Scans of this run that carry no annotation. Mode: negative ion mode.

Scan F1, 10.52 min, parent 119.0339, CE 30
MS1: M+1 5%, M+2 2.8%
strong (>30%): 62.9064 65.0627 79.9562 93.0334 94.0287 115.1560

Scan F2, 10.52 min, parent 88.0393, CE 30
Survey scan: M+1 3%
strong (>30%): 88.0394
weak (<5%): 66.0084

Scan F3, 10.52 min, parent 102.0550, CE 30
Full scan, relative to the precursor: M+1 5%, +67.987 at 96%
strong (>30%): 102.0551
weak (<5%): 59.0128 73.0284 84.0444

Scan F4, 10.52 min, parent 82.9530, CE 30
strong (>30%): 82.9531
weak (<5%): 66.9581

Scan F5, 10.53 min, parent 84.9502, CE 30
strong (>30%): 84.9501
weak (<5%): 68.9551

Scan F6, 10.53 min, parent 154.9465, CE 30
strong (>30%): 59.0127
medium (5-30%): 154.9465
weak (<5%): 136.9358

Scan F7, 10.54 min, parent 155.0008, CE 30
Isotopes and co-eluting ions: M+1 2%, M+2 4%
strong (>30%): 59.0127
weak (<5%): 136.9357

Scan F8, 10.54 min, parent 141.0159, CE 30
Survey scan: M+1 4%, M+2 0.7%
strong (>30%): 59.0127
weak (<5%): 58.9834

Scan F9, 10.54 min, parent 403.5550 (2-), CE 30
strong (>30%): 78.9579 134.0462
medium (5-30%): 96.9685 158.9244 211.0006 272.9568 315.0228 339.0777 346.0552 357.0887 381.0887 399.0992 408.0115 461.0552
weak (<5%): 118.0321 174.9793 175.9573 290.9670 352.9233 419.0442

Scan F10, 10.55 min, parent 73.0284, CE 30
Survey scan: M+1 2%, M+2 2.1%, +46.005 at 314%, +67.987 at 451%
strong (>30%): 73.0284
weak (<5%): 72.9878 72.9920

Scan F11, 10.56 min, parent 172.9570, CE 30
strong (>30%): 154.9465
medium (5-30%): 172.9571

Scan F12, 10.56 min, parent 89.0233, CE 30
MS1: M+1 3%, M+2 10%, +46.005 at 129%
strong (>30%): 89.0233
weak (<5%): 71.0127 85.8834 87.0077

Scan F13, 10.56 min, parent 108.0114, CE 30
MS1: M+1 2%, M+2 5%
strong (>30%): 63.9613
medium (5-30%): 64.9691 108.0115

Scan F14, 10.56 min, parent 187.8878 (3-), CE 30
strong (>30%): 59.0127 102.0550 128.0343 144.0657 170.0450
medium (5-30%): 100.0757 146.0449
weak (<5%): 58.0287 126.0550

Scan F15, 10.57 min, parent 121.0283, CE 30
strong (>30%): 121.0285
medium (5-30%): 79.9563
weak (<5%): 50.9472 80.0593 93.8925 94.0287 114.9155

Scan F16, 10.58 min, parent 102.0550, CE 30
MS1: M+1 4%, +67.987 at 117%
strong (>30%): 102.0550
weak (<5%): 59.0127 73.0284 84.0444

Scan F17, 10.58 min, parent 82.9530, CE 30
strong (>30%): 82.9530
weak (<5%): 66.9581

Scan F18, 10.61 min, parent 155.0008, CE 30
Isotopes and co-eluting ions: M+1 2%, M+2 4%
strong (>30%): 59.0127

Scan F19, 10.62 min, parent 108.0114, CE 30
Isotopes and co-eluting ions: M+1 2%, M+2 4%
strong (>30%): 63.9613
medium (5-30%): 64.9691 108.0114

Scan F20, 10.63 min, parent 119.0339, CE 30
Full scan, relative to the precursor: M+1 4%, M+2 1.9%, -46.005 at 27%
strong (>30%): 79.9563 81.9520 94.0287
medium (5-30%): 50.0063 101.9034

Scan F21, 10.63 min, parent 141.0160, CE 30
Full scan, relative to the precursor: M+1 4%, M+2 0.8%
strong (>30%): 59.0127
weak (<5%): 103.1164 141.0199

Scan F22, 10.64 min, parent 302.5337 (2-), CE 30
strong (>30%): 111.0190 282.0382
medium (5-30%): 78.9579 96.9686 158.9245 176.9350 272.9568 341.9781 362.0050 380.0153 563.0685
weak (<5%): 244.0012 260.9562 262.0124 280.0229 323.0280 359.9893 465.0917 494.0475

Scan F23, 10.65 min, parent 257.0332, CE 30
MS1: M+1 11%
strong (>30%): 64.0635 92.9382 131.1487 151.0003 172.8935 196.0361 197.9569 239.9131 240.0256

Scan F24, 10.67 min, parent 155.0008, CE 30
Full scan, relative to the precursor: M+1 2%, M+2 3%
strong (>30%): 59.0127
weak (<5%): 136.9357

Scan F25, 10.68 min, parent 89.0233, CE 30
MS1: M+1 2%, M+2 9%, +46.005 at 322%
strong (>30%): 89.0233
weak (<5%): 60.9919 71.0126 87.0075

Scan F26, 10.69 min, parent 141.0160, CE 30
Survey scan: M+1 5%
strong (>30%): 59.0127
weak (<5%): 141.0198

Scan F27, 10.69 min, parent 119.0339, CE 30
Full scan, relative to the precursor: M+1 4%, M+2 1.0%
strong (>30%): 59.0127

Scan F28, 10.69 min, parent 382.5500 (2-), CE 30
strong (>30%): 78.9579 134.0462
medium (5-30%): 96.9685 158.9245 211.0007 272.9569 315.0227 339.0780 346.0553 357.0888 408.0111 419.0447
weak (<5%): 174.9794 175.9572 192.9899 290.9675 352.9230 437.0553 533.0762 686.1422

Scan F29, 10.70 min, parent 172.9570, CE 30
strong (>30%): 154.9465
medium (5-30%): 172.9571

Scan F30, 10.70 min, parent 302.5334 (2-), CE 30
strong (>30%): 111.0190 282.0381
medium (5-30%): 78.9579 96.9685 158.9245 176.9352 262.0120 272.9567 341.9783 359.9895 362.0060 380.0149 494.0463 563.0685
weak (<5%): 174.9798 243.0295 246.0178 260.9573 264.0284 280.0230 323.0285 465.0904

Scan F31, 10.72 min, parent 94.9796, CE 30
strong (>30%): 76.9690 94.9797
weak (<5%): 79.9564

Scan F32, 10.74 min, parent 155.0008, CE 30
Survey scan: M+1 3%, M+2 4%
strong (>30%): 59.0127

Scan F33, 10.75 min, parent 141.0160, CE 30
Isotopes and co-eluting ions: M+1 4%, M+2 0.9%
strong (>30%): 59.0127
weak (<5%): 85.8841

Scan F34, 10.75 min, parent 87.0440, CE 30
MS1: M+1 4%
strong (>30%): 87.0441
weak (<5%): 57.0327 61.9836 79.0082

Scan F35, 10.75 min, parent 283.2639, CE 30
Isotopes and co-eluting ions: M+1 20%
strong (>30%): 283.2640

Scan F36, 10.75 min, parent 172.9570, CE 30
strong (>30%): 154.9465
medium (5-30%): 172.9572

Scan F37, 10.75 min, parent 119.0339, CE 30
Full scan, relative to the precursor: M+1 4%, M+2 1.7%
strong (>30%): 59.0128
medium (5-30%): 52.9882 116.8638

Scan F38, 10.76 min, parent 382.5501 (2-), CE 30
strong (>30%): 78.9580 134.0463
medium (5-30%): 96.9686 158.9246 211.0007 272.9570 315.0232 339.0783 346.0556 357.0890 408.0117 419.0448
weak (<5%): 174.9792 254.9465 290.9678 352.9233 686.1422

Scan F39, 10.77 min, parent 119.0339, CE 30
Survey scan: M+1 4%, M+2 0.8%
strong (>30%): 94.0288 97.9289 102.8555 111.1110

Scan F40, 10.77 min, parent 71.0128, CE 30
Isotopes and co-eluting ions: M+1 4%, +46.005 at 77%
strong (>30%): 71.0127
weak (<5%): 53.0021

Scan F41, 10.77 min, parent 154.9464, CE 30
strong (>30%): 59.0127
medium (5-30%): 154.9464

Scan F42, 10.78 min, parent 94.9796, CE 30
strong (>30%): 76.9689 94.9796

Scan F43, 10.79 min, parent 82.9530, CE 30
strong (>30%): 82.9531
weak (<5%): 66.9581

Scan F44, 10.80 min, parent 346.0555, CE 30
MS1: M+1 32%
strong (>30%): 78.9580 211.0007
medium (5-30%): 96.9686 124.0064 134.0463 166.0172 346.0547
weak (<5%): 82.9530 128.0342 150.9790 223.0122 291.0202 300.1410

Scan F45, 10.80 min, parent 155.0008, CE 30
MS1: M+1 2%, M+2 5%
strong (>30%): 59.0128
weak (<5%): 58.9834 136.9357

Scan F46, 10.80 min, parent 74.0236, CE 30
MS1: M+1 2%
strong (>30%): 74.0236

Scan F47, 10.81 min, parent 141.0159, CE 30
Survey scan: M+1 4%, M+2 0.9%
strong (>30%): 59.0127
weak (<5%): 74.0430 121.1155

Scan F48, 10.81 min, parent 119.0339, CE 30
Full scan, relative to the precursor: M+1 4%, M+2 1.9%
strong (>30%): 57.4303 58.2529 73.5375 77.5105 94.0288 97.5434 103.5546

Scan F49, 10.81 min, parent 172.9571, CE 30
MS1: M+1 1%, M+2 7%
strong (>30%): 154.9465
medium (5-30%): 172.9571
weak (<5%): 111.0806

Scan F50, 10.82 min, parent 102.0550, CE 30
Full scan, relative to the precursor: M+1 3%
strong (>30%): 102.0551
weak (<5%): 84.0445

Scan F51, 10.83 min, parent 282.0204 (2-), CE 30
strong (>30%): 78.9581 96.9687 111.0190 241.0116
medium (5-30%): 150.9792 158.9245 259.0221 280.0225 320.9780 522.0421
weak (<5%): 138.9790 164.0347 176.9352 192.9902 211.0006 223.0012 262.0116 272.9572 338.9882 453.0193

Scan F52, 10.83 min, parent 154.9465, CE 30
strong (>30%): 59.0128
medium (5-30%): 154.9465

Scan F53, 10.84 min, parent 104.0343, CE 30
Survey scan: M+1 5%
strong (>30%): 72.0080 74.0236 104.0342

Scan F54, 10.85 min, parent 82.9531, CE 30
strong (>30%): 82.9531
weak (<5%): 66.9582

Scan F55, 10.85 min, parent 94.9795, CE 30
strong (>30%): 76.9690 94.9796

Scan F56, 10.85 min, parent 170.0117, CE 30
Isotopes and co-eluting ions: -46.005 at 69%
strong (>30%): 74.0236
weak (<5%): 128.0343

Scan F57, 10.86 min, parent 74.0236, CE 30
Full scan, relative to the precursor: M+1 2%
strong (>30%): 74.0237
weak (<5%): 73.9825 74.0636 74.0662

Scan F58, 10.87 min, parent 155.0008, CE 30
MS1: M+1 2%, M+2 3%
strong (>30%): 59.0128

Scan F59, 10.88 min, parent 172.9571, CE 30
strong (>30%): 154.9465
medium (5-30%): 172.9572

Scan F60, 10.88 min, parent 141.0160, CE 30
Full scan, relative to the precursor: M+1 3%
strong (>30%): 59.0127
weak (<5%): 58.9891

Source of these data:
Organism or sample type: Mus musculus
Mass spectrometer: Thermo Q Exactive HF-X Orbitrap
Treatment: fasting 18 h
Material: Liver
Genotype: hepatic Pptc7 knockout
Extract: acetonitrile/methanol/water 4/4/2
Method: HILIC negative mode
Project: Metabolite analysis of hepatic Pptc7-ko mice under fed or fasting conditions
